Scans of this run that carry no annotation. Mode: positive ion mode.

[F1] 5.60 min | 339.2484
120.084 122
121.091 94
124.077 51
136.117 32
138.094 98
178.053 44
180.103 999
181.106 132
188.058 53
196.067 86
204.034 125
206.050 96
207.057 32
214.077 98
222.040 78
224.060 193
240.052 273
241.057 72
242.070 404
243.073 77
258.063 154
329.115 41

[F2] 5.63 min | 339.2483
120.084 59
121.094 57
124.078 34
134.100 42
138.095 64
170.050 48
178.054 49
180.103 999
181.106 100
196.067 53
204.035 63
206.048 86
214.080 59
222.045 66
224.058 149
240.055 182
242.069 337
243.073 52
258.065 122

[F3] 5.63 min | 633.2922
180.103 911
181.107 274
293.213 108
303.166 137
329.120 163
331.128 146
341.122 130
347.119 340
348.125 131
349.137 131
350.143 120
365.135 999
366.140 235
367.153 810
368.152 205
377.133 119
378.141 120
385.138 195
454.218 182
456.211 132
506.190 141
508.204 522
510.228 371
511.223 134
520.269 203
536.221 417
631.281 195
633.290 577

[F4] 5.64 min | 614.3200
180.104 505
181.107 37
202.084 175
208.061 50
303.169 259
304.173 53
305.185 99
313.151 999
314.154 160
315.165 285
325.150 782
326.154 119
327.166 109
462.265 84
490.225 45
508.210 36
510.229 34

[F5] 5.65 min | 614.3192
180.103 663
181.107 96
202.085 164
208.063 49
303.169 436
304.173 91
305.186 69
313.151 999
314.154 137
315.168 239
325.151 739
326.153 114
327.168 81
365.139 37
462.266 36
490.228 40
508.207 48
510.227 52

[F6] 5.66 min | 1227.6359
303.173 90
305.187 86
359.239 62
363.232 67
593.329 163
595.346 248
596.355 69
597.372 121
615.308 182
617.339 213
618.291 62
619.348 181
631.275 708
632.278 362
633.232 63
633.290 560
634.314 142
634.395 63
635.284 115
637.289 306
936.347 76
936.417 84
937.356 108
938.365 141
1223.613 165
1224.636 109
1225.621 813
1227.635 999

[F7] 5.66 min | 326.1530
85.034 73
86.096 42
107.088 67
121.091 85
138.097 64
159.076 67
162.065 38
162.113 40
166.087 48
177.125 42
178.064 93
180.102 999
181.107 97
181.990 51
182.096 52
197.092 45
198.024 61
198.083 54
204.961 39
214.077 39
224.060 149
230.122 52
242.072 329
255.208 41
257.125 42
272.081 43
289.141 39
303.075 51

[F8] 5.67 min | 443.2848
81.077 27
95.091 38
121.108 35
135.117 37
140.109 32
145.030 26
145.082 27
149.100 83
150.098 32
151.076 34
153.105 65
159.122 40
180.102 69
181.097 51
223.055 26
225.164 27
235.106 52
236.106 26
257.001 28
259.990 27
278.025 26
279.206 29
281.006 25
335.194 27
393.205 28
429.210 30
441.278 109
443.285 999

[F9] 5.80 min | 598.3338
162.057 999
163.061 77
180.103 926
181.106 106
190.051 392
191.054 63
199.150 36
208.061 521
209.067 80
213.166 31
241.198 32
303.168 71
319.237 39
337.249 76
355.262 89
462.264 86
463.265 45

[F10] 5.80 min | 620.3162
148.005 200
189.120 68
202.087 93
230.042 999
231.043 86
313.155 225
314.157 82
315.167 141
316.170 54
327.161 90
357.274 48
393.968 98
395.252 97
395.964 48
411.244 57
413.264 69
413.973 52
455.996 60
477.992 89
484.247 122
485.249 59
502.247 51
520.272 118
521.264 65
540.001 238
617.339 94
618.331 89
620.321 292

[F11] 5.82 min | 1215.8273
821.526 34
823.536 999
824.540 500
825.546 150
826.545 34
1215.837 83

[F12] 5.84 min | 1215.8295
431.277 33
821.527 123
822.530 78
823.426 41
823.536 999
824.449 30
824.540 521
825.545 204
826.557 39
1215.828 83

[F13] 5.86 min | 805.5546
413.264 999
414.267 297
415.275 137
431.272 32

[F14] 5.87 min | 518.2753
149.134 99
175.111 104
175.151 96
177.057 154
201.169 93
355.264 126
385.692 96
395.230 108
413.234 566
429.189 116
429.234 268
430.239 218
431.245 816
432.249 319
433.245 130
447.240 826
448.242 337
449.256 999
450.257 330
465.254 691
466.243 387
467.259 297
468.270 207
493.251 108
495.257 111
515.376 179
516.331 170
516.358 159

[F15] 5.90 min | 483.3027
147.115 66
149.096 107
175.149 72
185.138 47
187.146 86
204.183 72
207.106 51
207.146 50
209.112 95
211.149 67
228.047 514
229.056 113
229.120 52
256.042 216
268.044 58
319.237 48
333.243 118
341.125 61
341.250 62
353.201 126
357.276 62
383.202 53
435.249 100
436.247 67
437.251 62
438.265 70
481.363 47
483.307 999

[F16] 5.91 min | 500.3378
95.087 150
131.054 69
145.030 70
147.050 71
147.082 86
151.149 69
175.031 96
187.110 102
189.091 84
197.084 73
202.165 76
209.121 87
217.159 88
228.102 97
229.151 84
230.104 71
246.010 74
261.085 97
317.179 72
337.207 99
413.259 133
414.270 110
419.110 83
434.285 90
497.283 83
497.323 236
498.324 164
500.338 999

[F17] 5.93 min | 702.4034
116.073 65
147.044 53
184.096 48
192.076 49
197.119 43
214.141 52
229.152 68
253.102 47
274.045 43
287.177 85
289.155 42
315.170 51
333.178 999
334.183 164
335.183 36
356.047 39
361.174 36
388.152 46
444.218 46
446.269 74
448.263 62
474.256 104
550.732 42
581.832 37
641.197 42
644.014 56
644.998 42
699.521 36

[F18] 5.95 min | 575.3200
108.020 39
116.073 137
124.113 124
172.119 87
177.049 41
177.125 38
189.177 32
191.109 37
199.150 32
206.100 153
228.171 32
229.155 179
233.079 33
271.179 999
272.186 234
299.173 269
300.176 101
319.182 262
319.240 41
320.184 41
337.096 33
347.166 41
348.173 32
412.243 68
413.228 33
482.235 37
500.025 34
528.326 42

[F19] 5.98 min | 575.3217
116.072 47
142.940 33
158.096 71
172.116 106
175.151 53
177.058 51
206.099 64
207.101 48
229.156 104
254.103 32
271.182 999
272.181 160
299.132 31
299.177 425
300.174 99
319.181 206
320.188 73
347.186 65
355.266 38
412.257 81
427.142 33
431.228 37
460.153 33
461.199 35
527.327 36

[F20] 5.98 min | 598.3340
162.057 999
163.059 124
180.104 84
190.052 496
191.054 57
199.151 32
208.061 896
209.064 102
245.154 41
337.252 37
355.262 424
356.267 102
462.263 32

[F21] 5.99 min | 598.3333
162.057 999
163.059 69
180.103 57
190.051 567
191.054 73
208.061 828
209.064 92
355.261 421
356.265 93

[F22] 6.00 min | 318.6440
107.091 68
121.107 47
133.103 51
145.101 67
147.119 39
159.121 86
165.093 185
175.152 47
185.136 44
187.148 66
202.016 100
210.043 53
213.164 95
227.178 53
228.052 77
238.038 155
246.008 236
254.034 110
254.205 59
255.205 38
256.051 240
257.050 53
261.182 44
264.015 223
265.018 44
282.028 999
283.028 111
300.039 104

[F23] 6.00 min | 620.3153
162.056 35
177.058 42
208.062 57
230.043 999
231.044 89
413.264 203
414.268 55
431.275 33
540.004 34
620.319 404

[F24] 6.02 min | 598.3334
146.064 197
162.058 884
163.060 91
180.104 105
190.051 762
191.051 62
199.148 45
208.061 999
209.063 106
213.164 52
241.200 33
245.156 51
247.175 31
319.237 36
337.256 86
355.262 487
356.263 127
437.194 34
462.263 75
463.269 41

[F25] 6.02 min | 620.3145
177.054 46
202.085 37
208.060 45
230.041 999
231.042 62
356.267 33
357.267 31
413.265 262
414.269 35
502.251 37
540.003 80
620.317 468

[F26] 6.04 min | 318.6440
91.059 49
105.075 44
107.091 55
109.104 44
133.104 45
145.105 54
147.119 60
157.101 37
159.117 65
171.119 55
199.150 53
202.015 69
210.046 52
211.149 36
213.167 56
220.028 73
228.052 85
238.038 126
239.177 39
246.008 180
247.010 39
254.033 94
254.204 78
256.049 254
264.018 211
282.028 999
283.032 123
300.037 214

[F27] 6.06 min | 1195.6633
162.055 38
190.047 38
208.061 999
209.062 92
355.264 119
562.308 94
563.328 39
580.323 202
581.328 58
598.330 239
599.350 51
620.324 44
955.848 30

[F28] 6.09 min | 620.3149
148.009 54
208.060 66
230.041 999
231.045 72
356.277 37
357.271 33
393.971 56
395.254 57
413.263 149
413.973 36
414.268 60
431.276 40
455.988 54
475.986 43
477.988 49
484.251 111
502.246 44
520.261 64
540.000 111
540.991 34
620.316 497

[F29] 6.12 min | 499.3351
119.090 51
135.088 33
135.120 43
149.058 41
161.144 32
169.003 36
172.125 36
173.114 34
175.148 36
179.096 37
180.099 32
189.129 43
195.007 78
239.106 39
239.173 47
251.092 38
257.112 32
277.128 39
313.132 33
319.188 35
333.160 34
335.182 42
338.258 31
339.170 61
367.207 68
391.179 32
497.330 130
499.334 999

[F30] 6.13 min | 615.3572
147.121 159
148.007 160
162.059 413
182.133 72
190.048 228
201.162 76
202.083 130
208.061 999
209.063 100
231.174 65
279.228 101
295.221 79
303.091 82
313.161 207
325.153 85
337.246 146
338.256 116
355.259 335
379.114 69
395.254 99
462.224 98
462.266 277
484.247 102
493.185 68
500.234 65
502.263 102
520.275 87
563.329 83

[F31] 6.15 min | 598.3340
110.105 72
126.025 85
146.066 140
147.123 79
148.123 81
162.057 999
169.102 80
173.132 116
174.058 67
175.155 69
179.110 69
180.103 606
181.109 152
190.049 512
199.148 71
207.117 88
208.062 780
213.167 98
227.142 109
227.185 72
303.167 114
304.178 154
319.246 70
337.253 102
338.263 88
355.268 513
356.267 138
462.263 260

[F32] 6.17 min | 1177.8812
357.277 828
358.281 226
375.288 421
376.291 113
393.299 67
767.581 120
768.585 63
785.592 999
786.595 661
787.598 166

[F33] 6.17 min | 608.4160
339.267 39
357.277 999
358.279 269
359.285 31
449.258 83
467.268 53
608.416 50

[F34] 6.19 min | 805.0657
357.277 233
358.280 63
375.287 80
410.324 156
411.327 46
415.279 999
416.283 178
433.290 163
434.293 32
608.418 273
608.920 232
609.422 98
785.591 31

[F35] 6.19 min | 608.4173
357.278 999
358.282 242
359.284 34
412.275 36
449.258 75
467.270 51
608.420 66

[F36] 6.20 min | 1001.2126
357.277 46
608.418 999
608.920 746
609.422 357
609.924 97
610.422 31
785.590 38
804.568 162
805.069 155
805.571 97
823.538 30

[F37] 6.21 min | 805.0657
357.277 183
358.281 50
375.288 54
410.324 107
415.279 999
416.283 179
433.290 158
434.295 34
608.418 283
608.921 235
609.422 103

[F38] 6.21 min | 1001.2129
357.277 56
608.420 999
608.922 804
609.424 340
609.926 126
610.424 43
610.923 47
785.600 45
804.567 144
805.075 144
805.574 90
806.083 34
823.543 57

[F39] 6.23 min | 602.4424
85.107 154
89.064 246
117.099 64
133.088 999
134.091 64
135.087 68
135.120 63
153.098 63
171.174 95
177.114 304
178.097 69
178.115 57
187.153 64
201.162 87
215.203 246
221.140 142
247.162 68
259.231 105
261.193 58
277.150 51
357.278 643
358.280 136
415.278 141
416.282 76
447.233 51
449.258 54
585.418 71
602.451 61

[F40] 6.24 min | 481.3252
121.103 54
149.098 139
175.117 82
177.137 72
184.072 97
187.151 78
201.161 62
220.050 66
241.138 69
306.277 87
307.292 55
313.205 81
335.171 54
337.270 111
341.202 192
357.277 103
396.220 61
397.274 329
431.254 87
432.251 58
435.241 136
437.266 576
447.245 75
450.262 72
463.315 54
467.283 55
479.293 64
481.324 999

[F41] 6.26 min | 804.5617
357.278 191
358.280 43
375.288 55
408.309 48
409.316 35
410.324 106
411.329 31
413.264 561
414.269 139
415.280 999
416.284 147
433.291 174
434.295 35
608.418 54
608.920 41

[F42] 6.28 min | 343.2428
165.018 55
183.025 56
184.207 299
186.222 999
187.223 95
189.124 31
200.198 121
202.216 522
203.220 67
343.245 775

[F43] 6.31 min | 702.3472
163.144 80
192.066 301
217.196 97
266.036 208
267.212 74
291.128 74
307.158 84
339.269 84
355.262 639
356.270 138
357.278 524
358.277 223
368.189 81
391.247 141
393.265 400
416.283 105
432.249 75
464.174 103
497.787 98
604.325 86
620.286 389
621.293 188
622.298 139
623.300 92
636.282 89
699.346 79
699.488 87
702.351 999

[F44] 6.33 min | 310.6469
91.060 70
105.074 64
107.089 74
133.065 57
135.120 66
145.104 111
147.123 64
159.120 94
185.129 57
199.149 169
200.149 71
213.161 59
220.029 167
222.042 111
227.183 91
229.156 80
230.016 200
238.036 194
239.039 146
240.056 472
245.156 95
248.023 391
254.195 66
256.048 72
266.032 999
267.038 144
270.017 54
284.046 299

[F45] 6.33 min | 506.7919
107.089 105
146.062 96
165.095 86
175.151 150
177.055 96
199.161 85
215.182 108
217.148 112
261.172 86
266.032 470
267.033 94
311.154 116
339.260 133
355.262 999
356.262 221
357.279 623
358.282 317
359.279 92
370.881 85
415.241 89
415.281 492
416.286 104
433.297 181
447.242 154
449.257 125
493.307 84
504.307 96
505.283 91

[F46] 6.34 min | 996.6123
192.064 266
355.262 30
583.349 38
601.315 34
601.360 127
602.360 50
604.323 999
605.326 377
606.331 92
607.342 36

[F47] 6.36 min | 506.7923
86.100 190
109.104 158
132.104 222
133.107 196
147.119 105
184.077 276
187.150 99
192.066 214
199.148 97
203.183 107
214.141 142
215.175 157
229.193 108
239.176 126
248.028 96
266.032 540
284.046 267
321.260 190
339.267 401
340.268 136
355.261 925
356.261 247
357.275 999
358.277 266
415.273 447
447.237 128
470.363 563
471.356 305

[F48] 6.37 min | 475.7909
104.112 609
107.090 122
184.075 999
240.099 933
241.101 150
271.143 160
280.146 617
289.152 166
300.068 95
337.204 337
337.273 340
338.197 130
338.271 95
395.223 105
413.236 187
415.247 107
415.282 356
416.282 95
431.249 541
432.253 240
448.261 97
449.259 802
450.253 216
467.267 411
468.270 167
473.196 663
473.294 119
474.197 158

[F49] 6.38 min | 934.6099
104.112 110
483.247 102
484.250 36
542.320 999
543.322 278
544.325 45

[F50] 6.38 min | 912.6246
104.112 104
184.075 108
483.247 51
502.330 33
520.338 999
521.343 254
522.345 62
542.321 225
543.321 46

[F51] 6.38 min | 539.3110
104.111 503
146.986 68
337.273 53
483.246 999
484.251 85
502.327 59
539.314 30

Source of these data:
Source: Mus musculus
Acquired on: maXis 4G
Treatment: phenylalanocholic, leucocholic and tyrosocholic acid gavage
Material: feces
Extract: methanol-water (7:3)
Time: time point 2
Study: Bile acids gavage experiment
Tags: bile acids, mice
